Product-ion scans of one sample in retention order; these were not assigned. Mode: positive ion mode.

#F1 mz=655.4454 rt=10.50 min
strong (>30%): 233.1709 373.2300 375.2308 380.2396 389.2452 402.2539 402.7530 409.2629 431.7801 438.2775 460.2958 467.2987 467.7982 489.3157

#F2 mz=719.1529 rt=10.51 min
strong (>30%): 389.2443 391.2218 410.2505 439.2727 447.2878 497.3195 563.3655 613.3926 662.7733 663.1073 663.4428 696.7930 697.1305 697.4664

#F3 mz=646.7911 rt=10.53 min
strong (>30%): 117.0916 186.1245 313.1988 380.2426 380.7466 389.2498 409.2665 438.2882 447.2940 467.3110 496.3307 505.3328 563.3795 621.4161

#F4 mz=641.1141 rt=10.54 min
strong (>30%): 175.1327 313.1975 331.2083 351.2253 380.2477 389.2512 409.2681 409.7681 438.2886 438.7902 447.2933 467.3098 496.3286 505.3334

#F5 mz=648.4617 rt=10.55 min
strong (>30%): 648.4622
weak (<5%): 389.2633 409.2773 438.2992 447.3068 467.3239 467.8257 496.3452 505.3492 563.3959 621.4381 645.4448 645.6933 645.9438

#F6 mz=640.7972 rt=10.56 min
strong (>30%): 313.2082 371.2508 380.2574 389.2626 409.2773 409.7802 438.2978 438.7995 447.3028 467.3207 496.3419 496.8450 505.3497 525.3652

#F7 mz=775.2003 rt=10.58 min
strong (>30%): 775.2008
weak (<5%): 417.2626 549.3677 570.3793 584.8934 621.4179 648.1211 697.4861 711.4868 711.8311 726.1598 726.5032 726.8374 737.5159

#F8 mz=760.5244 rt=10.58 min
strong (>30%): 760.5249
medium (5-30%): 711.4944 711.8282 712.1586
weak (<5%): 504.3294 511.8502 648.1108 648.4592 648.7908 696.8153 712.4951 712.8254 713.1760 715.4913

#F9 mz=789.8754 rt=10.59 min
strong (>30%): 789.8755
medium (5-30%): 697.1504 697.4794 745.5137 745.8463
weak (<5%): 505.8282 534.3555 648.4400 679.4752 711.8241 712.1679 741.1862 741.5120 746.1889

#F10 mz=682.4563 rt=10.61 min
strong (>30%): 682.4549
weak (<5%): 117.0879 331.2046 389.2445 402.2537 409.2677 431.2766 433.2731 621.4188 663.1020 663.4414 678.9358 679.1846 679.4507

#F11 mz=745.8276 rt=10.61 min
strong (>30%): 745.8272
medium (5-30%): 696.7928 697.1285 697.4600
weak (<5%): 446.2807 453.2865 477.2938 511.3297 593.3812 697.7979 698.1238 704.4441 726.4816 727.4823

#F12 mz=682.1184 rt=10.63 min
strong (>30%): 682.1179
weak (<5%): 375.2298 389.2429 409.2569 431.2715 447.2854 460.2940 467.2989 496.3161 525.3397 563.3638 679.1844 679.4451 680.4485

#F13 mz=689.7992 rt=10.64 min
strong (>30%): 233.1680 313.1947 361.2126 395.2448 409.2574 419.2530 424.2627 447.2813 453.2831 467.2997 482.3033 511.3269 648.0941 648.4272

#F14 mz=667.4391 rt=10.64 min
strong (>30%): 667.4415
medium (5-30%): 389.2423 648.0950 648.4269 648.7660
weak (<5%): 115.0742 117.0892 158.9597 351.7120 438.2756 447.2834 505.3291 621.4053 635.1559

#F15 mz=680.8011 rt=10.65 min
strong (>30%): 389.2430 402.2543 409.2602 431.7746 433.2715 438.2820 438.7828 447.2834 460.2938 467.3040 489.3134 491.3139 607.3989 621.4086

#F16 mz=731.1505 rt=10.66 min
strong (>30%): 731.1512
medium (5-30%): 682.1165 682.4532 682.7852
weak (<5%): 175.1295 233.1698 447.2787 518.3241 683.1201 683.7954 711.4687 712.1241 712.4716 727.4863

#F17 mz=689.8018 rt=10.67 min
strong (>30%): 419.2544 424.2665 453.2883 467.3023 648.0925 667.4441 667.7772 668.1147 668.4470 687.7750
medium (5-30%): 438.2845 482.3050 648.4297 667.1079

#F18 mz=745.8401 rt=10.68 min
strong (>30%): 745.8402
weak (<5%): 99.0799 410.2580 438.2883 447.2943 467.8045 468.2999 497.3163 679.4655 696.8027 697.1466 697.4796 697.8082 737.5078

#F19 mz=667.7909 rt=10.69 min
strong (>30%): 667.7905
weak (<5%): 331.2063 389.2529 409.2679 438.2878 447.2923 467.3112 505.3356 525.3527 525.8438 563.3734 621.4214 648.1075 648.4457

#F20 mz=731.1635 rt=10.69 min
strong (>30%): 731.1655
medium (5-30%): 682.4622 682.7983
weak (<5%): 115.0746 395.2471 417.2606 438.2881 446.2852 489.3154 504.3332 682.1320 683.1347 683.4643 711.4757

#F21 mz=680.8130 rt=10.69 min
strong (>30%): 375.2343 380.2483 389.2509 402.2567 431.2802 433.2780 438.2885 447.2918 460.3045 467.8084 489.3229 491.3201 621.4195 665.4505

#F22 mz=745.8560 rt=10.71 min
strong (>30%): 745.8562
weak (<5%): 389.2609 410.2628 439.2883 468.3126 497.3336 505.3438 526.3541 667.7957 681.4482 682.1454 696.8235 697.1541 737.5191

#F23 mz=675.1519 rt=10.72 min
strong (>30%): 375.2417 380.7554 389.2596 409.2772 431.2905 431.7919 433.2867 438.2967 447.3037 467.3199 489.3323 496.3433 505.3475 518.3528

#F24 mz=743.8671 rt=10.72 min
strong (>30%): 351.2302 389.2607 410.2635 438.2994 439.2917 468.3091 468.8084 497.3305 696.8256 697.1574 740.1764 740.5126 740.8433 741.1758

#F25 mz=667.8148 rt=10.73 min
strong (>30%): 667.8153
weak (<5%): 117.0950 313.2101 371.2568 380.2576 389.2635 409.2812 438.3047 447.3100 467.3264 496.3494 505.3514 563.3950 621.4419

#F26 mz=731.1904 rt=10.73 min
strong (>30%): 731.1912
weak (<5%): 389.2664 417.2743 446.3032 467.3270 475.3218 505.3505 562.3898 667.4736 667.8112 682.1527 682.4874 682.8203 683.1655

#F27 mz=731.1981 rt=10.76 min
strong (>30%): 731.1985
weak (<5%): 117.0943 342.2297 417.2820 438.3095 446.3040 467.3286 475.3298 504.3547 505.3553 563.4062 682.1569 682.4966 682.8309

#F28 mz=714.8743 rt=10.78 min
strong (>30%): 667.4913 667.8248 668.1584 668.4960
medium (5-30%): 389.2728 395.2731 409.2871 424.2924 453.3169 467.3353 505.3597 679.4995 711.8491 712.1820

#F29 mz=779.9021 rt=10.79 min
strong (>30%): 779.9026
medium (5-30%): 667.4863 667.8199 730.8637 731.2015 731.5328 731.8632
weak (<5%): 403.2610 668.1544 668.4847 716.1924 716.5264 731.9364 732.5461

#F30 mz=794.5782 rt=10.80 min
strong (>30%): 794.5804
medium (5-30%): 682.1656 745.8712 746.2103 746.5329
weak (<5%): 99.0891 173.1026 424.2896 667.4969 716.1989 716.5205 716.8427 731.1940 745.5440

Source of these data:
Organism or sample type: Mus musculus
Mass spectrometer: maXis
Sample: time: day after treatment: d17; method: C18 reverse phase, positive ESI LC-MS/MS; treatment: drinking water only (control); material: feces; treatment stage: Post-treatment
Tags: Metabolomics
Accession: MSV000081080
